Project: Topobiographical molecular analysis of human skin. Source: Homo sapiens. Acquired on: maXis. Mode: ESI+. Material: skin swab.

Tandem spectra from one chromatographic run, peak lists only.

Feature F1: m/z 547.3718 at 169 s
vs, over 70% at m/z 133.0862 177.1107.
s, 30 to 70% at m/z 221.1386.
m, 10 to 30% at m/z 175.0947 178.1138 265.1632 283.1772 309.1900 353.2174 354.2191 397.2410 459.2835 503.3055.
w, up to 10% at m/z 97.0715 118.0930 131.0713 134.0900 137.0569 138.0605 151.0344 183.0634 217.0873 219.1205 303.0901 305.1322 307.1489 323.1729 366.1401 371.2257 387.2121 388.9119 415.2526 471.2132 530.3331 541.9122 545.1998.

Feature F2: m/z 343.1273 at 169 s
vs, over 70% at m/z 163.0754 181.0483.
s, 30 to 70% at m/z 105.0329.
m, 10 to 30% at m/z 164.0780 325.0920.
w, up to 10% at m/z 97.0285 106.0366 108.0235 122.0799 123.0043 123.0411 127.0375 133.1088 135.0425 138.0309 140.0475 141.0520 143.1097 145.0483 153.0511 155.0692 177.0593 179.1475 181.0044 182.0531 195.1079 199.0600 200.0642 214.0863 265.0703 268.9789 281.1156 283.1126 326.0903 327.0985 341.1962.

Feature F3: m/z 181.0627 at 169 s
vs, over 70% at m/z 153.0557.
s, 30 to 70% at m/z 95.0121 107.0868 109.0662 110.0359 111.0749 113.9674 117.0689 121.1065 123.0087 123.0428 126.0572 132.0534 133.0996 138.0324 142.9980 143.0241 155.0731 156.0576 159.0654 161.0948 161.1276 162.0349 162.0628 171.0372 171.0670.

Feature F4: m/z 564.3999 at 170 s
vs, over 70% at m/z 547.3312.
s, 30 to 70% at m/z 548.3351.
m, 10 to 30% at m/z 133.0853 177.1125 265.1630 337.1038 365.1351 549.3415.
w, up to 10% at m/z 131.0695 178.1170 218.0513 218.0873 219.1456 221.1363 222.1402 223.1622 249.1062 251.1255 263.1457 266.1291 266.1644 283.1794 309.1908 321.1303 353.2173 354.2222 366.1454 397.2398 415.2585 441.2639 471.2764 485.3097 503.3090 508.6566 560.0939 562.3076.

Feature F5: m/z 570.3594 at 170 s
vs, over 70% at m/z 361.1624.
s, 30 to 70% at m/z 157.0651 157.0875 181.0482 189.0906 201.0293 219.1004 251.1295 253.1373 342.1213 365.1798 393.1342 396.1557 405.2095 522.6930.
m, 10 to 30% at m/z 151.0759 177.1254 183.0295 183.0699 213.0896 215.1115 225.1073 233.0786 273.1853 277.1131 281.0856 302.0456 308.0251 331.1417 340.2227 343.1187 347.1558 365.1321 399.6537 520.2867 567.7756.

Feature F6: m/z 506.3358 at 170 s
vs, over 70% at m/z 453.2519.
s, 30 to 70% at m/z 103.0215 147.0474 191.0734 454.2540.
m, 10 to 30% at m/z 101.0433 145.0657 148.0497 192.0769 209.1553 235.0988 236.1039 277.1538 279.1247 280.1280 412.2104.
w, up to 10% at m/z 101.0048 133.0994 138.1025 165.1239 181.0499 191.1426 213.1846 221.1231 265.1396 267.1562 281.1456 288.2473 295.1779 321.1773 354.2336 365.1938 370.8628 411.2025 416.8828 461.1681.

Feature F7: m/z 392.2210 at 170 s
vs, over 70% at m/z 260.1502.
m, 10 to 30% at m/z 129.1045 160.0611 172.0627 195.1309 219.0985 261.1563 281.0822 373.0254 373.1252 375.1904 389.2569 390.2029.
w, up to 10% at m/z 108.0243 135.0818 137.0599 151.1053 157.0651 163.0755 172.0032 197.0691 197.1357 198.0819 233.0726 234.1057 235.0131 235.0985 242.1839 247.0940 249.1122 270.0495 303.1662 333.1382 335.1771 355.1210 390.1641.

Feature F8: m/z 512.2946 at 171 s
vs, over 70% at m/z 181.0509 267.1553.
s, 30 to 70% at m/z 199.0578 271.1017.
m, 10 to 30% at m/z 140.0462 151.0438 151.0808 153.0561 155.0657 166.0492 182.0518 202.1133 206.9755 211.0665 223.9990 226.1197 238.0955 252.0945 253.1436 254.1347 257.0845 268.1624 293.1115 294.1233 308.1088 310.9246 319.1183 325.1032 343.1078 344.1049 355.1247 400.7236 443.7493 464.2645 493.2341 494.2390.

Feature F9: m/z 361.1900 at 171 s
vs, over 70% at m/z 163.0749.
m, 10 to 30% at m/z 105.0336 164.0787 189.0894 207.0993.
w, up to 10% at m/z 97.0637 121.0671 125.0591 133.0644 139.0762 151.0759 162.9879 163.9411 165.0503 167.0690 177.0884 181.0877 199.1787 200.0889 201.0378 221.1515 230.0954 238.0924 242.0570 243.1378 253.0930 285.1115 285.1535 287.1580 310.1888 317.1348 327.6848 343.1254 343.1607 345.1952 359.1663.

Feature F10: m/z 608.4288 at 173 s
vs, over 70% at m/z 591.3591.
s, 30 to 70% at m/z 592.3636.
m, 10 to 30% at m/z 133.0855 177.1119 267.1565.
w, up to 10% at m/z 131.0764 134.0871 204.1281 221.1388 223.1562 264.1135 265.1606 268.1609 269.1618 283.1741 309.1878 353.2213 365.1346 371.2228 398.2514 429.1503 485.2934 503.3091 517.1042 517.3029 529.3326 543.5582 546.3184 547.3177 548.3350 573.3430 593.3607 594.3753 605.6656 606.0068 606.3322.

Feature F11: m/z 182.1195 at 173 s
vs, over 70% at m/z 163.1331.
m, 10 to 30% at m/z 107.0707.
w, up to 10% at m/z 101.0943 108.0754 129.0222 145.0180 154.0753 164.1356.

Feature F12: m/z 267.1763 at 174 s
vs, over 70% at m/z 182.1072.
s, 30 to 70% at m/z 122.0756 128.0630 184.1005 219.1634 225.1314 249.1141 265.1432.
m, 10 to 30% at m/z 97.0618 112.1209 113.0618 119.0738 132.0604 136.1214 145.0716 149.0910 151.0791 186.0977 191.1083 201.0887 202.1049 202.1671 207.1375 209.0805 210.1139 211.1151 219.0899 223.0896 225.0121 228.1995 237.1058 249.1470 250.1181 250.1508 251.1329 251.2053.

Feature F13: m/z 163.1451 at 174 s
vs, over 70% at m/z 107.0695.
s, 30 to 70% at m/z 101.0965 105.0332.
w, up to 10% at m/z 89.0600 100.9914 103.0533 106.0372 108.0725 109.0257 109.0753 119.0043 119.0587 119.9759 121.0650 123.0448 123.0806 127.0055 131.0433 135.1189 139.9875 143.0908 145.0172 147.0226 147.1094 160.0695.

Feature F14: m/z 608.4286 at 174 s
vs, over 70% at m/z 591.3608.
s, 30 to 70% at m/z 267.1573.
m, 10 to 30% at m/z 133.0869 177.1099 268.1609 592.3633.
w, up to 10% at m/z 117.0905 131.0661 154.0598 193.1448 194.0910 195.0367 221.1389 239.9553 245.0732 249.1675 265.1618 291.1171 344.2062 365.1245 366.1382 371.2249 397.2440 401.0543 407.2335 441.2670 446.1570 498.5425 499.2308 504.3213 515.1887 542.7738 547.3314 593.3594 606.0118 606.3454.

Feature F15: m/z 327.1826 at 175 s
vs, over 70% at m/z 137.0593 163.1321.
s, 30 to 70% at m/z 133.0640 163.0742.
m, 10 to 30% at m/z 103.0543 105.0692 107.0717 123.0408 128.0614 131.0490 138.0620 147.0780 151.0758 164.0808 175.0775 203.1048 263.1080 295.1331 296.1349.
w, up to 10% at m/z 104.0588 107.0476 115.0535 121.0644 122.0364 127.1624 130.0483 144.0587 171.0773 181.0473 181.0741 219.0784 246.1544 255.2201 264.1103 266.1238 285.2792.

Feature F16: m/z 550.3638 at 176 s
vs, over 70% at m/z 497.2771.
s, 30 to 70% at m/z 147.0470 498.2768.
m, 10 to 30% at m/z 99.0266 101.0438 103.0202 189.0927 191.0723 235.0993 285.1307 409.2249 455.2295 499.2826.
w, up to 10% at m/z 101.0069 145.0689 148.0456 192.0728 233.1219 237.0988 249.0999 267.1535 278.1453 279.1227 286.1355 287.1085 291.1364 305.1371 307.1499 309.1317 321.1750 323.1511 500.2792 538.5947 547.2105 547.2678 548.2222.

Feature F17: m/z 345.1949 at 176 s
vs, over 70% at m/z 185.1156.
s, 30 to 70% at m/z 163.0757.
m, 10 to 30% at m/z 105.0333 137.0599 164.0793 181.0510.
w, up to 10% at m/z 110.0340 122.0359 133.0647 138.0606 140.0487 140.0723 145.0649 147.0443 151.0811 155.0733 163.0109 165.0889 167.0683 186.1186 199.0555 201.0380 206.1642 221.0454 223.0958 241.1179 246.9537 264.1480 265.1518 295.1353 299.0919 307.0666 319.1060 326.0872 327.1664 343.0786.

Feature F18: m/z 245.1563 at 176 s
vs, over 70% at m/z 171.1013 189.1116.
s, 30 to 70% at m/z 125.0957 227.1265.
m, 10 to 30% at m/z 107.0854 111.0792 126.0991 135.0797 143.1053 172.1042 185.1176 228.1314.
w, up to 10% at m/z 91.0619 93.0707 97.1010 109.1023 125.0370 130.9774 137.0894 140.1052 141.0914 160.0696 167.0540 173.0454 177.0013 184.9851 190.0818 190.1169 199.0611 201.0831 207.0959 222.7721 227.1616 228.1666 237.1023 243.3086.

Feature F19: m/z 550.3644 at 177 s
vs, over 70% at m/z 285.1295.
s, 30 to 70% at m/z 286.1367.
m, 10 to 30% at m/z 257.0988 267.1575 287.1081 497.2756 498.2879 531.2310 547.2665 548.3276.
w, up to 10% at m/z 103.0169 187.0920 193.0688 201.1213 205.0751 209.0747 235.1006 253.1565 282.2002 285.1635 289.1460 292.0914 301.1447 330.1044 337.1002 352.1824 366.8271 386.2309 417.6587 417.6912 419.1675 420.2062 429.1996 467.6854 508.9843 542.0282.

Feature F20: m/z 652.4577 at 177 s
vs, over 70% at m/z 635.3852.
s, 30 to 70% at m/z 337.1041 636.3892.
m, 10 to 30% at m/z 133.0852 177.1120 338.1049 393.1897 637.3925.
w, up to 10% at m/z 131.0692 137.0951 209.1537 221.1373 222.1436 231.0647 263.1418 265.1631 267.1829 285.1323 309.1896 310.1942 353.2175 354.2171 365.1317 366.1344 369.2148 387.1034 394.1866 397.2401 398.2462 441.2643 459.2859 531.3243 591.3646 591.8605 592.3603 644.3210.

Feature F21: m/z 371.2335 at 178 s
vs, over 70% at m/z 133.1017 191.1432.
s, 30 to 70% at m/z 137.0963.
m, 10 to 30% at m/z 134.1049 149.1328 192.1450 209.1542.
w, up to 10% at m/z 105.0697 107.0852 109.1015 115.0544 119.0853 121.1008 135.0807 138.0971 163.1497 173.1331 185.1133 210.1581 337.1669 348.1583 348.6639 369.2248.

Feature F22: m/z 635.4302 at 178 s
vs, over 70% at m/z 133.0866 177.1119.
s, 30 to 70% at m/z 221.1365 309.1919.
m, 10 to 30% at m/z 149.0594 181.0533 265.1622 267.1557 283.1744 291.1183 293.1350 307.1491 310.1961 319.1150 321.1268 322.1296 337.1047 353.2161 366.1471 371.2365 393.1857 397.2411 417.2323 441.2701 485.2915 486.2906 531.3174 547.3386 566.0672 591.3652 632.3025.
w, up to 10% at m/z 137.0579 236.1210 345.8940 415.2524 446.1360.

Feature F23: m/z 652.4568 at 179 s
vs, over 70% at m/z 337.1041 635.3854.
s, 30 to 70% at m/z 636.3857.
m, 10 to 30% at m/z 133.0849 177.1093 221.1434 307.1510 338.1070 353.2139 354.2074 441.2654 637.3922.
w, up to 10% at m/z 131.0706 153.0251 179.1104 181.0470 209.1179 217.1317 265.1650 284.0134 306.1787 308.1630 309.1651 325.2065 351.1773 368.1778 369.2294 370.2432 416.2420 582.5909 599.3376 617.6896 638.3914 641.8270 648.9995 650.3069.

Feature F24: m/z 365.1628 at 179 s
vs, over 70% at m/z 236.1387.
s, 30 to 70% at m/z 218.1303.
m, 10 to 30% at m/z 105.0350 129.0662 139.0974 148.0485 167.0643 172.0634 185.1184 221.0808 307.1586 334.1045 355.2000 363.1681.
w, up to 10% at m/z 106.0375 108.0451 109.1099 111.0100 135.0242 135.9035 143.0694 147.0480 149.0591 161.1000 187.1628 191.0616 193.0482 209.0448 215.0621 239.0600 250.0911 275.0948 283.1229 292.1153 304.1608 350.1855.

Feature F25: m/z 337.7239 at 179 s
vs, over 70% at m/z 185.1149 336.1901.
s, 30 to 70% at m/z 106.0272 109.0633 132.0695 134.0878 137.0742 149.0522 155.0354 157.0329 179.0705 188.0996 201.1141 204.0912 204.1537 207.1560 213.0463 222.0959 241.0808 258.0995 259.1194 264.1045 264.9899 265.1031 266.0979 267.1172 273.0738 273.1016 301.1648 318.1107 319.2867 323.0552 327.7427 329.1862 329.6964 335.1823.

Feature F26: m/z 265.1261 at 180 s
vs, over 70% at m/z 173.0596 205.0862.
s, 30 to 70% at m/z 115.0544 190.0632 217.0871.
m, 10 to 30% at m/z 145.0643 203.0685 206.0894 209.1158 218.0864 235.0972 249.1456.
w, up to 10% at m/z 102.0460 103.0553 104.0621 116.0592 117.0703 127.0524 128.0619 129.0671 130.0425 131.0513 144.0547 147.0444 148.0479 155.0590 156.0564 167.0703 167.1096 174.0639 175.0375 191.1047 207.0961 207.1370 223.0992 263.1260.

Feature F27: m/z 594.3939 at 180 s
vs, over 70% at m/z 541.3020.
s, 30 to 70% at m/z 147.0476 235.0971 265.1069.
m, 10 to 30% at m/z 103.0212 145.0657 190.0627 191.0726 205.0856 217.0860 279.1295 323.1555 365.1360 401.1603 542.3085.
w, up to 10% at m/z 101.0449 117.0356 121.0322 163.0744 167.0698 173.0589 187.0758 189.0929 219.1017 223.0952 236.1003 247.0992 266.1100 307.0929 307.1544 324.1533 367.1779 499.2568 543.3022 544.3163 581.2952.

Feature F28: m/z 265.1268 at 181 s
vs, over 70% at m/z 205.0865.
s, 30 to 70% at m/z 173.0596 190.0625 217.0871.
m, 10 to 30% at m/z 115.0546 117.0681 145.0653 203.0694 206.0881 209.1144.
w, up to 10% at m/z 102.0445 107.0492 127.0516 129.0365 131.0487 144.0574 146.0708 147.0439 155.0602 157.0275 157.0687 160.0525 172.0504 174.0645 187.0749 191.0654 204.0726 218.0912 219.0966 221.1173 224.0916 224.1273 235.0978 247.0958 249.1140 249.1503.

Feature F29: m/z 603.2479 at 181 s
vs, over 70% at m/z 415.1626.
s, 30 to 70% at m/z 227.0587 245.0681.
m, 10 to 30% at m/z 209.0484 263.0773 416.1658.
w, up to 10% at m/z 107.0451 107.0842 167.0783 181.0492 192.0412 197.0801 205.0842 215.1176 225.0241 228.0638 241.0716 246.0694 247.0764 256.1262 263.1459 264.0879 265.0773 265.1086 266.1109 317.0868 343.0934 365.1355 383.1533 401.1543 417.1700 417.6711 433.1713 553.7792 591.3142 600.3005.

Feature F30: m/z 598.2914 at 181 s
vs, over 70% at m/z 265.1073.
s, 30 to 70% at m/z 205.0850 401.1580.
m, 10 to 30% at m/z 145.0679 167.0707 168.0733 180.0862 190.0631 217.0876 227.0607 235.0979 266.1135 330.1109 402.1655 415.1628 504.1964.
w, up to 10% at m/z 127.0929 173.0618 194.0495 197.1080 219.0983 237.0922 245.0681 263.1451 264.0730 265.1712 271.0243 279.1028 315.0872 338.1251 344.1215 384.1524 409.1658 475.2750 501.1519 595.1737.

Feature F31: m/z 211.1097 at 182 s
vs, over 70% at m/z 125.0948 149.0607 167.0705.
s, 30 to 70% at m/z 106.0395 135.0778 149.0966 153.0906 177.0569 191.1468 193.0833 209.0825.
m, 10 to 30% at m/z 89.9705 105.0342 105.0681 109.0688 111.0792 118.0348 123.0805 123.1147 131.0513 133.1055 139.1124 145.0283 145.1028 150.0614 157.1002 161.1025 166.0764 168.0757 179.0034 183.0862 189.1127 193.1234 197.0131 205.1435 209.1557.

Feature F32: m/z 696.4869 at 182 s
vs, over 70% at m/z 679.4106.
s, 30 to 70% at m/z 680.4146.
m, 10 to 30% at m/z 133.0862 177.1090 221.1365 265.1684 353.2190 681.4158.
w, up to 10% at m/z 185.1365 222.1463 227.0554 233.1093 246.1358 269.1096 309.1940 321.1819 327.2031 351.1406 353.1635 359.2094 392.1498 393.2096 405.9107 415.1678 430.1890 486.2166 490.7954 503.2906 508.1506 509.2303 511.1779 511.2244 519.5936 623.2811 662.2968 689.3375.

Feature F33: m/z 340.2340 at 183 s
vs, over 70% at m/z 163.0742.
s, 30 to 70% at m/z 338.1083.
m, 10 to 30% at m/z 105.0339 133.0849 155.0998 177.1115 199.1236 221.1399 243.1536.
w, up to 10% at m/z 80.1124 102.0700 103.0533 105.0713 117.1121 124.0806 130.0642 146.0936 167.0720 168.1053 181.0504 200.1257 211.0910 223.1313 245.0736 245.1418 265.1647 296.1936 297.1593 311.0967 321.1677 322.2089 325.1698 337.1129 338.1744 338.1986.

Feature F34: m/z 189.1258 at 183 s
vs, over 70% at m/z 125.0964.
s, 30 to 70% at m/z 171.1017.
m, 10 to 30% at m/z 97.1018.
w, up to 10% at m/z 107.0842 111.0771 115.0770 126.0991 133.0982 135.0776 136.0824 143.1060 144.1106 153.0907 154.0920 156.1000 172.1047.

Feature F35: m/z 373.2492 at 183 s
vs, over 70% at m/z 211.1699.
s, 30 to 70% at m/z 135.1178 175.1485 193.1589.
m, 10 to 30% at m/z 109.1006 119.0856 133.0989 194.1612 212.1744.
w, up to 10% at m/z 95.0853 97.0305 99.0483 107.0854 112.0838 120.0914 123.0784 123.1157 136.1205 137.0948 149.0616 149.1351 151.1128 151.1467 165.1628 171.0999 173.1332 176.1504 185.1145 187.1085 191.1424 209.1575 213.1743 227.0568 243.1071 245.0599 371.1927.

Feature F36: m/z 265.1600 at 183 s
vs, over 70% at m/z 173.0595 209.1179.
s, 30 to 70% at m/z 115.0547 187.0714 190.0626 205.0865 249.1458.
m, 10 to 30% at m/z 117.0734 127.0795 128.0617 129.0665 130.0427 145.0664 147.0420 149.0620 151.0762 154.9842 156.0578 158.9973 165.1349 171.0765 183.0782 183.0997 189.1217 191.1116 200.0695 215.0972 217.0872 223.0511 229.1453 231.1340 245.0735 256.0976 263.0904 263.1255 263.1608.

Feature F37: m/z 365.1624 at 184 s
vs, over 70% at m/z 243.0982 363.1898.
s, 30 to 70% at m/z 86.0482 99.0760 103.0352 121.0673 123.0817 130.9751 150.1051 163.0262 163.0947 167.1492 172.0504 177.0543 181.1197 199.0991 215.1322 216.1219 217.0891 221.1519 225.1107 227.1407 245.0749 255.1504 261.0370 272.1122 285.1271 285.1506 287.0742 298.1266 300.1417 316.0893 334.8101 347.1896 363.0937 363.2177.

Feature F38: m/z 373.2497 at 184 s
vs, over 70% at m/z 211.1693.
m, 10 to 30% at m/z 109.1010 135.1169 175.1487 193.1592 212.1731.
w, up to 10% at m/z 95.0853 107.0846 111.0767 119.0855 121.0998 123.0796 133.1009 137.0967 151.1119 151.1491 179.0700 194.1604.

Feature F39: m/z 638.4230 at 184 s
vs, over 70% at m/z 147.0477 585.3313.
s, 30 to 70% at m/z 191.0725 395.2066 586.3392 587.3403.
m, 10 to 30% at m/z 95.0626 101.0609 103.0214 105.0346 133.0814 175.1098 189.0949 192.0751 235.0991 236.1006 263.1322 265.1086 265.1344 267.1549 279.1255 307.1538 309.1535 323.1512 325.1588 337.1005 338.1068 367.1777 411.2017 415.2408 417.1268 428.1815 448.5372 513.9711 544.2990 546.7880.

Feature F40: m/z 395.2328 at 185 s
vs, over 70% at m/z 377.1716.
s, 30 to 70% at m/z 95.0451 118.0607 121.0410 127.0548 133.1018 140.9608 150.0442 150.0978 159.0725 160.1073 176.0978 181.0485 185.0743 200.0891 207.1446 219.0605 233.0637 234.1500 264.1556 268.9499 275.0784 285.1136 309.1221 311.6721 312.1040 319.0938 355.0952 362.6656 375.9885 387.1733 392.2010 393.0361 393.1876 393.2440.
m, 10 to 30% at m/z 110.9745.
